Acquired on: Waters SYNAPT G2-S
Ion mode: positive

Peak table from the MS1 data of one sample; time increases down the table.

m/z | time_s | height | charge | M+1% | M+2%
638.609 | 536 | 7.4e2 | 1 | 34 | -
812.572 | 536 | 6.3e2 | - | - | -
666.478 | 536 | 5.4e2 | - | - | -
510.392 | 537 | 2.3e3 | - | - | -
724.520 | 537 | 1.1e3 | 1 | 63 | -
834.614 | 537 | 9.1e2 | - | - | -
429.240 | 537 | 4.4e2 | - | - | -
746.562 | 538 | 1.6e3 | 1 | 59 | -
790.585 | 538 | 1.5e3 | - | - | -
680.493 | 538 | 1.4e3 | - | - | -
371.256 | 538 | 1.1e3 | - | - | -
509.326 | 538 | 5.1e2 | - | - | -
592.438 | 538 | 4.5e2 | - | - | -
553.370 | 538 | 4.3e2 | - | - | -
598.452 | 538 | 4.0e2 | - | - | -
702.535 | 539 | 3.0e3 | 1 | 44 | -
397.379 | 539 | 2.0e3 | 1 | 29 | -
636.468 | 539 | 1.0e3 | 1 | 31 | -
239.149 | 539 | 6.6e2 | - | - | -
597.397 | 539 | 6.2e2 | - | - | -
638.386 | 539 | 5.1e2 | - | - | -
658.510 | 540 | 4.6e3 | 1 | 30 | -
427.245 | 540 | 9.6e2 | - | - | -
578.434 | 540 | 4.6e2 | - | - | -
256.264 | 541 | 5.3e3 | - | - | -
614.483 | 541 | 5.2e3 | 1 | 28 | -
340.393 | 541 | 2.1e3 | 1 | 25 | -
732.500 | 541 | 4.3e2 | - | - | -
839.661 | 541 | 4.2e2 | - | - | -
570.457 | 542 | 4.7e3 | 1 | 29 | -
484.253 | 542 | 4.9e2 | - | - | -
438.379 | 543 | 5.5e3 | 1 | 28 | -
337.234 | 543 | 3.8e3 | - | - | -
917.392 | 543 | 3.4e3 | - | - | -
465.378 | 543 | 3.0e3 | - | - | -
333.300 | 543 | 2.1e3 | - | - | -
171.138 | 543 | 1.4e3 | - | - | -
151.097 | 543 | 1.3e3 | - | - | -
415.281 | 543 | 1.2e3 | - | - | -
459.308 | 543 | 1.2e3 | - | - | -
908.702 | 543 | 1.0e3 | 1 | 54 | -
443.335 | 543 | 9.6e2 | - | - | -
441.261 | 543 | 7.5e2 | - | - | -
371.126 | 543 | 7.1e2 | - | - | -
391.281 | 543 | 4.1e2 | - | - | -
308.207 | 543 | 4.0e2 | - | - | -
173.079 | 543 | 4.0e2 | - | - | -
725.253 | 544 | 1.5e3 | - | - | -
720.298 | 544 | 9.7e2 | - | - | -
437.287 | 544 | 8.7e2 | - | - | -
838.659 | 544 | 6.0e2 | - | - | -
355.152 | 544 | 5.4e2 | - | - | -
356.286 | 544 | 5.2e2 | - | - | -
453.260 | 544 | 4.1e2 | - | - | -
270.279 | 545 | 7.1e3 | 1 | 21 | -
788.611 | 545 | 1.3e3 | - | - | -
865.679 | 545 | 1.1e3 | - | - | -
788.598 | 545 | 9.0e2 | - | - | -
480.327 | 545 | 6.3e2 | - | - | -
365.135 | 545 | 5.9e2 | - | - | -
282.279 | 546 | 1.3e3 | - | - | -
429.260 | 546 | 8.6e2 | - | - | -
411.393 | 546 | 7.6e2 | - | - | -
689.483 | 546 | 6.5e2 | 1 | 41 | -
495.350 | 546 | 5.9e2 | - | - | -
792.589 | 547 | 5.1e3 | 1 | 47 | -
279.093 | 547 | 1.5e3 | 1 | 24 | -
325.212 | 547 | 1.3e3 | - | - | -
814.572 | 547 | 1.2e3 | - | - | -
376.319 | 547 | 1.1e3 | - | - | -
522.596 | 547 | 6.2e2 | - | - | -
236.167 | 547 | 5.5e2 | - | - | -
251.047 | 547 | 5.2e2 | - | - | -
383.316 | 547 | 4.6e2 | - | - | -
864.675 | 549 | 1.9e3 | - | - | -
451.305 | 549 | 9.7e2 | - | - | -
399.250 | 549 | 5.7e2 | - | - | -
594.367 | 549 | 5.1e2 | - | - | -
466.374 | 549 | 4.5e2 | - | - | -
815.659 | 549 | 4.4e2 | - | - | -
694.632 | 549 | 4.1e2 | - | - | -
621.361 | 549 | 4.0e2 | - | - | -
364.282 | 550 | 1.0e3 | - | - | -
458.470 | 550 | 9.4e2 | - | - | -
489.286 | 550 | 8.3e2 | - | - | -
517.336 | 550 | 7.3e2 | - | - | -
591.217 | 550 | 6.2e2 | - | - | -
682.504 | 550 | 5.4e2 | - | - | -
399.178 | 550 | 5.1e2 | - | - | -
601.439 | 550 | 4.7e2 | - | - | -
694.639 | 550 | 4.5e2 | - | - | -
575.244 | 550 | 4.5e2 | - | - | -
457.292 | 550 | 4.4e2 | - | - | -
149.023 | 550 | 4.4e2 | - | - | -
337.104 | 550 | 4.4e2 | - | - | -
297.240 | 551 | 8.7e2 | - | - | -
794.634 | 551 | 8.6e2 | - | - | -
455.341 | 551 | 6.0e2 | - | - | -
705.500 | 551 | 4.2e2 | - | - | -
841.725 | 551 | 4.1e2 | - | - | -
325.271 | 552 | 2.5e3 | - | - | -
415.152 | 552 | 8.4e2 | - | - | -
473.304 | 552 | 4.6e2 | - | - | -
575.102 | 552 | 4.3e2 | - | - | -
804.607 | 553 | 2.2e3 | - | - | -
788.573 | 553 | 1.7e3 | 1 | 48 | -
745.544 | 553 | 1.3e3 | - | - | -
771.558 | 553 | 1.0e3 | - | - | -
832.599 | 553 | 8.1e2 | 1 | 74 | -
424.282 | 553 | 6.7e2 | - | - | -
266.171 | 553 | 5.4e2 | - | - | -
481.311 | 553 | 4.9e2 | - | - | -
561.360 | 553 | 4.7e2 | - | - | -
761.593 | 553 | 4.5e2 | - | - | -
700.519 | 554 | 2.7e3 | 1 | 55 | 25
760.576 | 554 | 2.7e3 | - | - | -
744.546 | 554 | 2.1e3 | 1 | 21 | -
381.275 | 554 | 1.9e3 | - | - | -
820.649 | 554 | 1.7e3 | 1 | 56 | 24
441.322 | 554 | 9.6e2 | - | - | -
397.249 | 554 | 8.6e2 | - | - | -
357.147 | 554 | 7.3e2 | - | - | -
459.180 | 554 | 6.8e2 | - | - | -
341.266 | 554 | 6.3e2 | - | - | -
688.520 | 554 | 5.4e2 | - | - | -
633.403 | 554 | 5.3e2 | - | - | -
765.480 | 554 | 4.0e2 | - | - | -
672.524 | 555 | 5.5e3 | 1 | 38 | -
716.551 | 555 | 3.4e3 | 1 | 50 | 21
656.494 | 555 | 3.0e3 | 1 | 41 | -
319.284 | 555 | 1.4e3 | 1 | 22 | -
846.649 | 555 | 1.3e3 | 1 | 39 | -
842.586 | 555 | 5.0e2 | - | - | -
841.580 | 555 | 5.0e2 | - | - | -
882.688 | 555 | 4.6e2 | - | - | -
663.458 | 555 | 4.5e2 | - | - | -
389.093 | 555 | 4.5e2 | - | - | -
787.678 | 555 | 4.1e2 | - | - | -
628.499 | 556 | 7.0e3 | - | - | -
814.587 | 556 | 5.4e3 | 1 | 45 | 12
858.613 | 556 | 2.9e3 | 1 | 62 | -
612.467 | 556 | 2.2e3 | 1 | 37 | -
902.640 | 556 | 1.5e3 | 1 | 45 | -
568.442 | 556 | 1.2e3 | - | - | -
589.370 | 556 | 1.2e3 | - | - | -
551.417 | 556 | 1.1e3 | 1 | 28 | -
573.396 | 556 | 9.9e2 | 1 | 59 | -
644.492 | 556 | 9.8e2 | 1 | 52 | -
946.669 | 556 | 7.5e2 | 1 | 50 | -
595.438 | 556 | 7.1e2 | - | - | -
507.390 | 556 | 6.7e2 | - | - | -
373.120 | 556 | 6.5e2 | - | - | -
677.421 | 556 | 6.5e2 | - | - | -
357.241 | 556 | 4.9e2 | - | - | -
770.561 | 557 | 7.2e3 | 1 | 44 | 13
584.472 | 557 | 7.0e3 | 1 | 35 | -
556.441 | 557 | 2.9e3 | 1 | 32 | -
363.310 | 557 | 2.4e3 | - | - | -
600.467 | 557 | 2.0e3 | 1 | 33 | -
747.464 | 557 | 1.4e3 | 1 | 54 | -
513.415 | 557 | 1.1e3 | - | - | -
250.178 | 557 | 1.1e3 | - | - | -
633.394 | 557 | 9.4e2 | 1 | 40 | -
617.423 | 557 | 8.7e2 | - | - | -
644.496 | 557 | 8.7e2 | 1 | 59 | -
522.383 | 557 | 6.9e2 | - | - | -
385.292 | 557 | 6.9e2 | - | - | -
362.302 | 557 | 6.7e2 | - | - | -
908.704 | 557 | 6.3e2 | - | - | -
601.468 | 557 | 6.2e2 | - | - | -
835.517 | 557 | 6.0e2 | 1 | 62 | -
380.336 | 557 | 5.8e2 | - | - | -
395.168 | 557 | 4.5e2 | - | - | -
721.449 | 557 | 4.3e2 | - | - | -
496.421 | 558 | 8.0e3 | - | - | -
540.446 | 558 | 6.3e3 | 1 | 35 | -
512.415 | 558 | 3.8e3 | 1 | 31 | -
407.336 | 558 | 1.8e3 | 1 | 24 | -
511.358 | 558 | 1.4e3 | - | - | -
547.230 | 558 | 1.2e3 | 1 | 20 | -
550.429 | 558 | 1.1e3 | - | - | -
791.489 | 558 | 1.1e3 | 1 | 52 | -
503.204 | 558 | 1.0e3 | - | - | -
591.255 | 558 | 9.5e2 | - | - | -
401.266 | 558 | 8.5e2 | - | - | -
815.579 | 558 | 7.9e2 | - | - | -
709.508 | 558 | 7.5e2 | 1 | 39 | -
531.257 | 558 | 7.1e2 | - | - | -
635.283 | 558 | 5.5e2 | - | - | -
563.205 | 558 | 5.4e2 | - | - | -
527.335 | 558 | 5.1e2 | - | - | -
775.517 | 558 | 5.1e2 | - | - | -
495.389 | 558 | 4.8e2 | - | - | -
517.372 | 558 | 4.4e2 | - | - | -
487.233 | 558 | 4.3e2 | - | - | -
638.483 | 559 | 7.7e3 | 1 | 39 | 10
435.368 | 559 | 4.7e3 | - | - | -
452.394 | 559 | 4.4e3 | - | - | -
347.315 | 559 | 4.3e3 | - | - | -
555.386 | 559 | 3.8e3 | - | - | -
